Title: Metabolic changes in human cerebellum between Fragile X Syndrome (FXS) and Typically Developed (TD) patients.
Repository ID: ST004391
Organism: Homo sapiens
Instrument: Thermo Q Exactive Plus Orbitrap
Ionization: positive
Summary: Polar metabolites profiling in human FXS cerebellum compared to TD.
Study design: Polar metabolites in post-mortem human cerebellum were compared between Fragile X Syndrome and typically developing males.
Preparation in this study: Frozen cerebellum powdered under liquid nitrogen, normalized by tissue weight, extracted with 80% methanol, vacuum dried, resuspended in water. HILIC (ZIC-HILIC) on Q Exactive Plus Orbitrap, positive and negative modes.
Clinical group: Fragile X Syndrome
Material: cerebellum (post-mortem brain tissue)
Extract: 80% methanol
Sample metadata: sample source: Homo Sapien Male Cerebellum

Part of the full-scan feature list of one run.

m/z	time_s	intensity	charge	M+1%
166.086	721	2.4e4	-	-
143.118	721	2.4e4	-	-
183.186	721	2.3e4	-	-
192.138	721	2.3e4	-	-
258.279	721	2.2e4	-	-
98.985	721	2.2e4	-	-
139.075	724	2.4e4	-	-
712.005	725	3.5e4	-	-
200.863	725	2.4e4	-	-
258.911	725	2.2e4	-	-
271.227	725	1.9e4	-	-
160.116	727	2.2e4	-	-
254.898	728	2.7e4	-	-
182.190	730	2.2e4	-	-
155.997	730	1.8e4	-	-
182.165	731	2.2e4	-	-
799.004	731	2.1e4	-	-
96.064	731	1.8e4	-	-
247.897	733	3.1e4	-	-
184.181	733	2.9e4	-	-
183.149	733	2.8e4	-	-
308.007	733	2.7e4	-	-
238.936	733	2.7e4	-	-
216.160	733	2.4e4	-	-
182.009	734	2.5e4	-	-
199.011	734	1.6e4	-	-
230.248	735	2.2e4	-	-
139.087	735	2.1e4	-	-
158.165	735	2.1e4	-	-
197.165	735	1.8e4	-	-
114.105	735	1.7e4	-	-
176.103	737	3.6e4	-	-
156.918	737	2.7e4	-	-
190.050	737	2.2e4	-	-
120.066	737	1.7e4	-	-
112.018	738	4.3e4	-	-
164.128	738	2.4e4	-	-
83.050	738	2.4e4	-	-
198.962	738	2.1e4	-	-
227.164	738	1.7e4	-	-
134.081	740	4.3e4	-	-
153.102	740	2.6e4	-	-
141.051	740	2.3e4	-	-
166.046	740	2.2e4	-	-
156.955	740	2.2e4	-	-
225.185	740	1.8e4	-	-
124.087	741	5.1e4	-	-
758.221	741	3.2e4	-	-
155.920	741	3.1e4	-	-
856.004	741	2.6e4	-	-
249.893	741	2.4e4	-	-
138.091	741	2.2e4	-	-
174.007	741	2.1e4	-	-
258.279	741	1.8e4	-	-
155.957	741	1.7e4	-	-
157.086	741	1.7e4	-	-
255.097	743	4.9e4	-	-
74.090	743	2.9e4	-	-
97.065	743	2.3e4	-	-
81.070	743	1.8e4	-	-
212.107	744	4.4e4	-	-
176.092	744	3.4e4	-	-
228.123	744	2.7e4	-	-
114.055	744	2.1e4	-	-
185.117	744	2.0e4	-	-
230.911	744	1.9e4	-	-
241.216	744	1.8e4	-	-
88.079	746	4.1e4	-	-
155.047	746	2.8e4	-	-
223.096	746	2.2e4	-	-
209.154	746	2.2e4	-	-
191.023	746	2.1e4	-	-
136.076	746	1.9e4	-	-
131.082	746	1.7e4	-	-
232.165	748	7.3e4	-	-
243.025	748	3.6e4	-	-
246.054	748	3.6e4	-	-
188.092	748	2.8e4	-	-
610.184	748	2.2e4	-	-
166.086	748	2.2e4	-	-
333.169	750	3.9e4	-	-
235.080	750	2.7e4	-	-
256.263	750	2.4e4	-	-
195.138	750	2.1e4	-	-
157.097	750	2.0e4	-	-
753.519	750	1.7e4	-	-
191.077	751	1.3e5	-	-
244.059	751	8.9e4	-	-
146.165	751	7.0e4	-	-
246.181	751	6.5e4	-	-
174.112	751	2.8e4	-	-
126.078	751	2.8e4	-	-
285.200	751	2.6e4	-	-
316.285	751	1.8e4	-	-
169.095	753	5.6e4	-	-
365.105	753	3.2e4	-	-
231.069	753	2.8e4	-	-
180.138	753	2.5e4	-	-
164.107	753	2.3e4	-	-
308.997	753	2.2e4	-	-
271.227	753	2.2e4	-	-
107.049	753	2.1e4	-	-
116.976	754	2.5e4	-	-
96.064	754	2.1e4	-	-
715.058	756	4.7e4	-	-
225.014	756	3.3e4	-	-
140.996	756	2.7e4	-	-
245.057	756	2.4e4	-	-
114.105	756	2.3e4	-	-
136.112	756	2.3e4	-	-
190.050	756	2.2e4	-	-
166.065	756	2.2e4	-	-
290.269	756	2.2e4	-	-
115.095	756	2.1e4	-	-
184.133	757	2.2e4	-	-
222.149	757	1.8e4	-	-
136.087	759	3.1e4	-	-
119.090	759	2.9e4	-	-
252.144	759	2.3e4	-	-
155.957	759	2.2e4	-	-
194.154	759	1.9e4	-	-
188.107	759	1.8e4	-	-
168.123	760	3.0e4	-	-
254.898	760	2.5e4	-	-
258.911	760	2.3e4	-	-
239.106	762	2.6e4	-	-
533.387	762	2.3e4	-	-
133.097	762	1.7e4	-	-
98.985	763	2.5e4	-	-
229.236	763	2.2e4	-	-
154.123	763	2.2e4	-	-
560.470	763	2.1e4	-	-
120.972	763	2.0e4	-	-
134.118	764	2.5e4	-	-
536.165	764	2.4e4	-	-
120.089	764	1.8e4	-	-
488.358	766	3.9e4	-	-
185.117	766	2.4e4	-	-
156.918	766	2.0e4	-	-
128.143	766	1.8e4	-	-
344.059	767	1.1e5	-	-
444.332	767	3.2e4	-	-
132.077	767	2.6e4	-	-
182.165	767	2.1e4	-	-
367.134	769	8.6e4	-	-
714.725	769	5.3e4	-	-
714.474	769	4.5e4	-	-
779.425	769	4.1e4	-	-
82.014	769	3.4e4	-	-
139.075	769	2.9e4	-	-
258.279	769	2.6e4	-	-
182.118	769	1.9e4	-	-
129.066	770	3.3e4	-	-
366.040	770	3.2e4	-	-
221.928	770	2.6e4	-	-
164.107	770	2.5e4	-	-
271.227	770	2.5e4	-	-
285.200	770	2.4e4	-	-
187.097	770	2.3e4	-	-
81.070	770	2.3e4	-	-
272.258	770	2.2e4	-	-
107.967	770	2.1e4	-	-
714.558	772	5.9e4	3	104
134.081	772	3.8e4	-	-
198.149	773	2.1e4	-	-
212.128	773	2.1e4	-	-
213.112	773	2.0e4	-	-
87.045	773	1.8e4	-	-
779.700	775	4.1e4	-	-
156.955	775	2.6e4	-	-
159.157	775	1.8e4	-	-
156.984	775	1.6e4	-	-
714.641	776	6.6e4	-	-
714.808	776	5.1e4	-	-
192.138	776	2.7e4	-	-
164.128	776	2.5e4	-	-
230.139	776	2.4e4	-	-
684.202	776	2.4e4	-	-
84.064	776	1.9e4	-	-
213.148	776	1.6e4	-	-
130.098	778	5.3e4	-	-
219.028	778	2.7e4	-	-
127.098	778	2.4e4	-	-
140.082	778	2.4e4	-	-
176.143	778	2.0e4	-	-
219.109	779	1.5e5	-	-
176.116	779	1.3e5	-	-
769.241	779	1.0e5	-	-
158.093	779	5.3e4	-	-
714.976	779	4.2e4	-	-
272.065	779	3.7e4	-	-
560.470	779	2.6e4	-	-
196.126	779	2.3e4	-	-
235.080	779	2.2e4	-	-
219.083	780	8.0e4	-	-
705.389	780	7.6e4	-	-
705.472	780	6.1e4	-	-
253.020	780	5.3e4	-	-
386.206	780	4.1e4	-	-
265.104	780	3.2e4	-	-
184.170	780	3.0e4	-	-
238.952	780	2.4e4	-	-
194.154	780	1.9e4	-	-
239.128	780	1.9e4	-	-
213.075	782	4.1e4	-	-
779.517	782	3.8e4	-	-
129.114	782	3.4e4	-	-
231.039	782	2.9e4	-	-
238.936	782	2.7e4	-	-
179.090	782	2.5e4	-	-
182.190	782	2.4e4	-	-
769.060	783	8.9e4	-	-
779.608	783	3.3e4	-	-
353.207	783	2.9e4	-	-
307.948	783	2.8e4	-	-
235.057	783	2.4e4	-	-
154.123	785	2.5e4	-	-
83.050	785	2.2e4	-	-
174.149	785	2.2e4	-	-
198.185	785	2.1e4	-	-
155.047	785	1.6e4	-	-
705.055	786	1.1e5	-	-
437.345	786	2.5e4	-	-
166.065	786	2.1e4	-	-
138.055	786	1.8e4	-	-
705.138	788	1.1e5	-	-
769.332	788	6.6e4	-	-
769.514	788	6.3e4	-	-
126.078	788	2.6e4	-	-
308.007	788	2.5e4	-	-
705.305	789	8.7e4	-	-
651.206	789	3.4e4	-	-
399.250	789	3.1e4	-	-
185.129	789	2.1e4	-	-
258.206	789	1.9e4	-	-
74.099	791	5.2e4	-	-
201.976	791	4.8e4	-	-
117.066	791	3.0e4	-	-
81.070	791	2.3e4	-	-
126.103	791	2.3e4	-	-
769.150	792	8.6e4	-	-
769.424	792	7.3e4	-	-
182.165	792	2.9e4	-	-
758.220	792	2.7e4	-	-
194.154	792	2.2e4	-	-
260.172	792	2.1e4	-	-
140.971	792	1.8e4	-	-
705.222	793	9.4e4	-	-
290.269	795	2.3e4	-	-
258.279	795	1.8e4	-	-
212.106	796	5.8e4	-	-
768.967	796	3.9e4	-	-
171.157	796	3.1e4	-	-
73.077	796	2.7e4	-	-
195.088	796	2.4e4	-	-
213.123	798	1.9e4	-	-
107.967	798	1.8e4	-	-
114.105	798	1.8e4	-	-
705.556	799	4.5e4	-	-
171.142	799	3.0e4	-	-
714.474	799	2.7e4	-	-
134.081	801	5.6e4	-	-
138.091	801	2.6e4	-	-
255.195	802	2.3e4	-	-
139.087	802	2.1e4	-	-
126.066	802	2.1e4	-	-
227.164	802	2.0e4	-	-
165.102	802	1.8e4	-	-
112.018	804	3.9e4	-	-
197.154	804	2.5e4	-	-
365.105	804	2.5e4	-	-
235.080	804	2.4e4	-	-
88.078	805	9.6e4	-	-
769.241	805	3.7e4	-	-
116.976	805	2.3e4	-	-
120.066	805	1.9e4	-	-
136.087	807	2.7e4	-	-
254.898	807	2.6e4	-	-
759.221	807	2.5e4	-	-
139.942	807	1.9e4	-	-
181.060	807	1.8e4	-	-
187.097	808	2.6e4	-	-
164.092	808	2.6e4	-	-
184.133	808	2.5e4	-	-
684.202	808	2.4e4	-	-
219.027	808	1.8e4	-	-
186.944	808	1.7e4	-	-
142.098	808	1.6e4	-	-
246.863	808	1.4e4	-	-
125.082	809	2.9e4	-	-
238.936	809	2.6e4	-	-
230.139	809	2.4e4	-	-
216.878	809	2.3e4	-	-
203.971	809	2.1e4	-	-
258.170	809	1.9e4	-	-
169.097	809	1.8e4	-	-
230.248	809	1.4e4	-	-
137.025	811	2.6e4	-	-
149.096	811	2.4e4	-	-
97.065	811	2.0e4	-	-
143.154	811	1.9e4	-	-
302.196	811	1.8e4	-	-
196.876	812	3.0e4	-	-
300.906	812	3.0e4	-	-
155.957	812	2.8e4	-	-
610.183	812	2.8e4	-	-
132.077	812	2.5e4	-	-
238.952	812	2.5e4	-	-
98.060	812	2.5e4	-	-
249.893	812	2.4e4	-	-
137.071	812	1.7e4	-	-
168.946	812	1.7e4	-	-
213.185	814	2.1e4	-	-
226.180	815	2.1e4	-	-
123.080	815	1.9e4	-	-
143.011	815	1.5e4	-	-
84.064	815	1.4e4	-	-
144.927	817	1.5e5	-	-
227.164	817	2.4e4	-	-
139.087	817	2.4e4	-	-
256.175	817	2.4e4	-	-
370.201	817	2.3e4	-	-
294.206	817	1.8e4	-	-
164.107	818	2.6e4	-	-
174.149	818	2.5e4	-	-
201.160	820	2.4e4	-	-
154.123	820	2.3e4	-	-
212.033	820	2.2e4	-	-
213.148	820	2.1e4	-	-
272.222	820	2.1e4	-	-
239.106	820	2.0e4	-	-
213.947	820	1.7e4	-	-
241.216	821	2.3e4	-	-
138.091	821	2.0e4	-	-
232.154	821	1.7e4	-	-
74.095	823	5.2e4	-	-
196.133	823	2.1e4	-	-
248.895	823	2.1e4	-	-
182.165	824	2.4e4	-	-
120.089	824	2.0e4	-	-
105.074	824	2.0e4	-	-
197.117	824	1.9e4	-	-
168.102	825	3.2e4	-	-
290.269	825	2.6e4	-	-
142.098	825	2.4e4	-	-
256.263	827	2.2e4	-	-
255.195	827	2.2e4	-	-
230.248	827	1.9e4	-	-
185.128	827	1.6e4	-	-
247.897	828	3.3e4	-	-
143.154	828	2.5e4	-	-
388.181	828	1.9e4	-	-
194.154	830	2.3e4	-	-
186.944	830	2.2e4	-	-
155.957	830	2.1e4	-	-
123.080	830	2.0e4	-	-
184.170	830	1.9e4	-	-
399.250	830	1.9e4	-	-
217.993	830	1.6e4	-	-
223.097	830	1.6e4	-	-
286.958	830	1.6e4	-	-
214.981	831	3.6e4	-	-
753.517	831	2.2e4	-	-
182.897	831	2.1e4	-	-
239.128	831	1.8e4	-	-
220.170	831	1.7e4	-	-
258.939	833	2.5e4	-	-
87.045	833	2.3e4	-	-
196.126	833	2.1e4	-	-
258.911	833	1.9e4	-	-
228.123	834	3.0e4	-	-
155.047	834	3.0e4	-	-
184.133	834	2.3e4	-	-
107.049	834	2.2e4	-	-
188.107	834	2.1e4	-	-
222.149	834	2.1e4	-	-
120.972	834	2.1e4	-	-
164.092	836	2.8e4	-	-
255.232	836	2.5e4	-	-
201.992	836	2.1e4	-	-
284.961	836	2.0e4	-	-
182.118	836	2.0e4	-	-
102.055	836	1.5e4	-	-
181.122	837	2.9e4	-	-
131.082	837	2.0e4	-	-
198.185	837	2.0e4	-	-
154.123	837	1.8e4	-	-
142.098	837	1.7e4	-	-
90.080	837	1.5e4	-	-
758.220	840	2.7e4	-	-
272.222	840	2.1e4	-	-
252.144	840	1.9e4	-	-
198.149	840	1.9e4	-	-
230.139	840	1.8e4	-	-
256.175	840	1.8e4	-	-
112.018	841	2.8e4	-	-
166.123	841	2.6e4	-	-
168.946	841	2.0e4	-	-
536.165	841	1.9e4	-	-
249.893	844	2.2e4	-	-
